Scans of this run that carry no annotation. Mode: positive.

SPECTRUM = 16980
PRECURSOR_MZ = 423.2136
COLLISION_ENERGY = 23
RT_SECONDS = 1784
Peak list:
88.978;0.091
163.930;0.078
261.274;0.077
423.215;1.000

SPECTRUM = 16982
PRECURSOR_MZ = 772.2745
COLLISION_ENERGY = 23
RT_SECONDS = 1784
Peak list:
80.948;1.000
86.971;0.620
107.967;0.671
173.867;0.508
185.087;0.513
202.089;0.790
208.077;0.530
299.034;0.540
326.074;0.512
334.086;0.619
369.119;0.679
407.882;0.547
452.553;0.599
518.876;0.563
630.127;0.479

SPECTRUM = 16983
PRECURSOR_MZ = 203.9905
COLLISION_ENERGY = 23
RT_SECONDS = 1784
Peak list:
52.065;0.209
147.931;0.158
203.990;1.000

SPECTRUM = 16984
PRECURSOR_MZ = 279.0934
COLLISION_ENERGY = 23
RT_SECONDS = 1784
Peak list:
57.889;0.263
76.989;0.225
79.043;0.227
279.093;1.000

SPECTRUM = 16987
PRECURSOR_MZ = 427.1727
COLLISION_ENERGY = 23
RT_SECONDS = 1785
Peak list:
58.941;0.185
88.954;0.224
127.998;0.167
290.975;0.198
359.181;0.185
427.172;1.000

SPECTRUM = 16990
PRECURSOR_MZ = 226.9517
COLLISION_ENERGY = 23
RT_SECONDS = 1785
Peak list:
56.195;0.762
64.111;1.000
68.490;0.758
72.589;0.899
78.779;0.738
86.565;0.722
87.595;0.865
90.977;0.891
92.071;0.905
189.367;0.859

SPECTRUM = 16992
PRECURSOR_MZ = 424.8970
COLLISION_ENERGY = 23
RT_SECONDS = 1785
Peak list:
55.011;0.550
91.893;0.574
165.212;0.531
202.089;1.000
346.239;0.577
378.671;0.652
415.139;0.653

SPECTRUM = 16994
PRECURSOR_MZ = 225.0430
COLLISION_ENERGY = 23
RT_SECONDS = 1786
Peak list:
63.005;0.303
125.993;0.269
143.034;0.284
196.123;0.287
225.043;1.000

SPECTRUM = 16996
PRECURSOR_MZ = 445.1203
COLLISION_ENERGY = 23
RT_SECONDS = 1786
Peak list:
53.944;0.493
93.036;0.520
203.189;0.478
230.837;0.455
256.846;0.486
335.322;0.579
359.028;1.000
418.673;0.496

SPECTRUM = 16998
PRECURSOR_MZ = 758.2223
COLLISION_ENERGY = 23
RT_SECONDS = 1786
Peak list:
80.948;0.063
91.057;0.065
127.107;0.043
148.035;0.043
149.045;0.076
167.056;0.092
199.110;0.048
221.085;0.167
225.043;0.087
237.804;0.040
239.095;0.217
267.279;0.044
281.051;0.239
295.103;0.051
299.062;1.000
331.102;0.043
341.018;0.093
355.070;0.469
359.028;0.377
415.037;0.382
429.088;0.605
503.107;0.566
758.220;0.097

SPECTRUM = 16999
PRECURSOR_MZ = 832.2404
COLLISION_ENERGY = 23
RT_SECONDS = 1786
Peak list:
102.942;0.086
153.046;0.080
202.089;0.161
221.085;0.109
239.096;0.139
281.051;0.140
299.063;0.407
355.070;1.000
356.289;0.083
415.037;0.184
671.992;0.096
746.679;0.083
772.064;0.101

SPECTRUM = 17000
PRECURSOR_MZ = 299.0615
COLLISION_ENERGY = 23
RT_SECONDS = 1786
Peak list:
225.129;1.000
234.264;0.704
299.061;0.964

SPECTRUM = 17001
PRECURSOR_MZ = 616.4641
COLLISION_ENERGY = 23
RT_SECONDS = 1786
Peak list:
89.095;0.877
106.100;0.806
110.876;1.000
208.766;0.954
307.380;0.892

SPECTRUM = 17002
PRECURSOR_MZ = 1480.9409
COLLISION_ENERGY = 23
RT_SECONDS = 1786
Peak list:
239.388;0.877
239.863;0.933
355.143;1.000
578.025;0.980

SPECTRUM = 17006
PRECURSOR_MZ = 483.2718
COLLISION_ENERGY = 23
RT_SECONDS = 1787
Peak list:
52.047;0.807
76.957;0.891
132.046;1.000
446.716;0.936

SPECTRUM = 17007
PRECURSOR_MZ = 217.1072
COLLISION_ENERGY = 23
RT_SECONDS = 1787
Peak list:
56.954;0.160
106.998;0.174
155.070;0.263
164.096;0.164
217.107;1.000

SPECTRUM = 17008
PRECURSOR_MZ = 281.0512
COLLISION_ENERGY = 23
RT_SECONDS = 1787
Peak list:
57.961;0.512
66.031;0.480
66.048;0.492
91.878;0.478
99.015;0.439
233.112;0.497
281.051;1.000

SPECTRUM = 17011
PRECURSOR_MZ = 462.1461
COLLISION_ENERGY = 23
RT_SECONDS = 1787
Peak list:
56.717;0.940
105.742;0.892
111.635;0.972
124.341;1.000
193.779;0.985
209.618;0.896
334.899;0.850
453.520;0.898

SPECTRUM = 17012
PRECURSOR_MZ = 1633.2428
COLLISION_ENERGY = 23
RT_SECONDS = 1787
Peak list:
170.589;0.892
186.989;1.000
205.301;0.960
338.885;0.862
433.577;0.975
624.665;0.856
660.651;0.848
1217.889;0.970
1336.697;0.984

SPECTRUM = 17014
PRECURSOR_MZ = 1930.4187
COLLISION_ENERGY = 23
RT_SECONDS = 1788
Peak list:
155.571;0.838
187.515;0.860
320.261;0.873
492.988;0.977
520.617;0.839
1277.478;0.914
1317.151;1.000
1421.319;0.961

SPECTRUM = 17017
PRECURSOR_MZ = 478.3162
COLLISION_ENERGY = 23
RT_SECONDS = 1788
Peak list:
50.960;1.000
52.693;0.845
52.762;0.887
54.547;0.950
55.613;0.885
58.196;0.866
61.370;0.874
76.344;0.970
95.290;0.880
98.788;0.823
99.910;0.880
200.832;0.975

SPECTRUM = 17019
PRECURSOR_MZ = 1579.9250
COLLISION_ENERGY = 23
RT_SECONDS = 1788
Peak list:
165.331;0.873
198.247;0.886
232.980;0.840
267.858;0.941
306.962;0.952
313.958;0.824
384.503;0.912
522.175;0.894
573.351;0.979
672.740;1.000
919.875;0.879
1119.512;0.959

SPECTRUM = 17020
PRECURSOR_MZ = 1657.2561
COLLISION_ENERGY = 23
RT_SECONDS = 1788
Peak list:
197.305;0.756
258.862;0.808
674.696;0.776
690.288;0.811
738.732;0.805
1375.477;1.000

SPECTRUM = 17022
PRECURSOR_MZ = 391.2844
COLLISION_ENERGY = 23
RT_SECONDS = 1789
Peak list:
115.858;0.849
127.938;0.899
127.944;0.650
220.760;0.932
364.420;1.000

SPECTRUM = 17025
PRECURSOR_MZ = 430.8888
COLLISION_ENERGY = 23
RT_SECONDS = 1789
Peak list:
78.993;0.328
91.861;0.379
286.178;0.371
316.255;0.344
361.027;1.000

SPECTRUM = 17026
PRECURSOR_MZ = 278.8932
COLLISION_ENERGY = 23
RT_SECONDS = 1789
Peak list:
101.047;0.870
108.051;0.802
125.159;0.812
155.892;0.840
200.185;1.000

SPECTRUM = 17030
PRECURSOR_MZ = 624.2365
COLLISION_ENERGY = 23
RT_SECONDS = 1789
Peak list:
70.557;0.837
73.154;1.000
76.575;0.874
78.662;0.895
136.694;0.991
221.084;0.961
386.633;0.994

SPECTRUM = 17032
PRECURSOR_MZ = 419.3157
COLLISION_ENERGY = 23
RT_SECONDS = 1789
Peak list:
51.001;0.928
104.908;0.933
148.069;1.000
271.028;0.931
313.839;0.914

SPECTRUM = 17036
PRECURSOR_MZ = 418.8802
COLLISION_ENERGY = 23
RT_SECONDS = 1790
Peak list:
54.035;0.946
116.877;0.920
311.998;0.991
363.166;1.000

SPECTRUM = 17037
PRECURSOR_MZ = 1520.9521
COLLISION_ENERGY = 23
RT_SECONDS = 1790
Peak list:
150.399;1.000
187.611;0.764
328.242;0.816
355.918;0.818
522.321;0.869
545.081;0.848
545.457;0.774
591.024;0.753
656.494;0.855
676.747;0.898
717.237;0.811
724.490;0.924
762.407;0.819
1452.234;0.940

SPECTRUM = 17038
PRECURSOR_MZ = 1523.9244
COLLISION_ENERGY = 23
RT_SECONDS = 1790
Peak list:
160.880;0.608
202.066;1.000
216.199;0.538
224.001;0.548
236.046;0.562
239.299;0.615
464.831;0.541
486.332;0.777
548.730;0.634
556.219;0.545
682.636;0.682
966.550;0.661

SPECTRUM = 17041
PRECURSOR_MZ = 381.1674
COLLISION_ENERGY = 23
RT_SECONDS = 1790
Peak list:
94.917;0.055
104.888;0.053
239.990;0.053
249.151;0.058
257.748;0.049
312.861;0.064
381.167;1.000

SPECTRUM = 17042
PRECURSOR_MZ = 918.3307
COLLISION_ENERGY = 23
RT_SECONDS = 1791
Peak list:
181.025;0.835
292.780;0.849
403.314;0.769
683.771;1.000
807.877;0.934

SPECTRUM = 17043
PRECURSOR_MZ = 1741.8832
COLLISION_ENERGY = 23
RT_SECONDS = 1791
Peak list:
210.528;0.788
255.666;0.823
318.257;0.764
643.261;0.835
690.789;0.803
712.258;0.857
867.391;0.913
879.064;1.000

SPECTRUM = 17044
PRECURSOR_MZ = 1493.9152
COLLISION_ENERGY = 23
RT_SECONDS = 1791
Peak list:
198.081;0.733
228.754;0.800
298.125;1.000
351.774;0.789
536.014;0.806
540.428;0.900
564.016;0.870
1484.055;0.915

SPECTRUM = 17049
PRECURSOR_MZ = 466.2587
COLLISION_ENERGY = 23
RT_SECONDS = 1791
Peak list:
62.987;0.840
124.080;1.000
161.965;0.802
172.043;0.828

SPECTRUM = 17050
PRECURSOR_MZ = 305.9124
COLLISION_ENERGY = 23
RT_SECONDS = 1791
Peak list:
65.013;0.899
79.886;0.989
148.094;1.000
193.146;0.788

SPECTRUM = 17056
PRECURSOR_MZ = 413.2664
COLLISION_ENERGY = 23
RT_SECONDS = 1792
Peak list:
51.047;0.135
63.984;0.156
78.979;0.139
230.258;0.169
278.232;0.159
413.265;1.000

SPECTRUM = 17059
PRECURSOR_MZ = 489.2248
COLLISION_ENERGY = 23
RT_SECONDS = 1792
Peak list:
65.894;0.080
173.030;0.083
255.792;0.074
325.972;0.068
390.229;0.077
489.225;1.000

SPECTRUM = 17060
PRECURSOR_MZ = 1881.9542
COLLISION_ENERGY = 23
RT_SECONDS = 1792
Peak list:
179.612;0.794
296.140;0.995
407.214;1.000
614.306;0.865
790.556;0.977
794.273;0.854
1390.957;0.906

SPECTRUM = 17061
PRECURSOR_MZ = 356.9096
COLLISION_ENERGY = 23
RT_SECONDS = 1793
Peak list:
56.921;0.951
95.010;0.971
254.267;1.000

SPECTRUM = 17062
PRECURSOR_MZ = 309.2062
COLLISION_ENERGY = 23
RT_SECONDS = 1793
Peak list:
103.970;0.789
110.143;0.579
193.178;0.619
205.024;1.000
224.054;0.631

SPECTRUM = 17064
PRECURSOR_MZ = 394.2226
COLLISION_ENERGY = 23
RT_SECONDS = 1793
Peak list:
66.943;0.760
82.896;0.724
88.978;1.000
150.005;0.851
165.955;0.833
317.964;0.776
365.270;0.846

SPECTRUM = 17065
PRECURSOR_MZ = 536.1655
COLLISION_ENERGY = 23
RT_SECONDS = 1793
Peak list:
62.937;0.164
68.033;0.157
76.048;0.192
281.050;0.214
299.061;1.000
415.038;0.357
503.109;0.367
510.275;0.177

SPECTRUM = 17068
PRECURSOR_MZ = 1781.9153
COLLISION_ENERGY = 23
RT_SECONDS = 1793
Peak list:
202.089;1.000
232.807;0.568
244.545;0.630
806.771;0.625
813.903;0.656
1460.716;0.720

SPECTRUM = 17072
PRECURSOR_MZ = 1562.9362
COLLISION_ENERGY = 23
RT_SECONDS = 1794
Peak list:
171.344;0.859
191.288;1.000
216.648;0.929
240.737;0.896
362.851;0.943
374.362;0.888
439.065;0.973
893.957;0.968
1134.411;0.975

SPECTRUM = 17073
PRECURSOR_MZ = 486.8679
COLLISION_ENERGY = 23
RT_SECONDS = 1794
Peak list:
65.754;0.901
66.196;0.843
71.124;0.875
90.687;0.948
102.818;0.967
115.798;0.914
125.422;0.929
145.196;0.936
152.252;0.864
210.172;0.792
210.505;0.796
256.444;0.946
298.274;0.945
365.837;1.000

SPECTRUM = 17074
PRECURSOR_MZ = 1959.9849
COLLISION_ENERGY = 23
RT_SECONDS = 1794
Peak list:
170.917;0.816
205.078;0.741
215.127;0.895
413.335;0.790
413.481;0.830
460.232;0.730
1239.844;0.820
1370.574;0.760
1412.607;0.808
1498.809;1.000
1610.492;0.798

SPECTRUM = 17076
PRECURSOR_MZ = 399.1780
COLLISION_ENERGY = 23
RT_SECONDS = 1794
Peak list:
100.868;0.025
195.813;0.027
326.910;0.026
341.910;0.023
399.178;1.000

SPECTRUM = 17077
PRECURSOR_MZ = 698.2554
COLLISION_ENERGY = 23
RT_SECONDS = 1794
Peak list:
80.126;0.449
108.587;0.569
118.591;0.489
164.968;0.467
295.103;1.000
369.123;0.933
509.647;0.500

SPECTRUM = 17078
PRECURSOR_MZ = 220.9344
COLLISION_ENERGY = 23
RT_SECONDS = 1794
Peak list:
90.977;1.000
98.892;0.212
101.016;0.197
124.015;0.203
129.903;0.207
150.040;0.183

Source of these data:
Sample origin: Homo sapiens
MS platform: Thermo Orbitrap Exploris 240
Study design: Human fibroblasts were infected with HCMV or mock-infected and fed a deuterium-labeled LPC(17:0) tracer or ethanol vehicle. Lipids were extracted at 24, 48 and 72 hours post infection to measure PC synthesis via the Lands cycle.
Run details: material: cultured fibroblast cells; strain: HFF-hTERT fibroblasts; time: 48 hours post infection; treatment: HCMV infection (TB40/E-GFP); sample source: Primary human fibroblast cells (HFF)
Study: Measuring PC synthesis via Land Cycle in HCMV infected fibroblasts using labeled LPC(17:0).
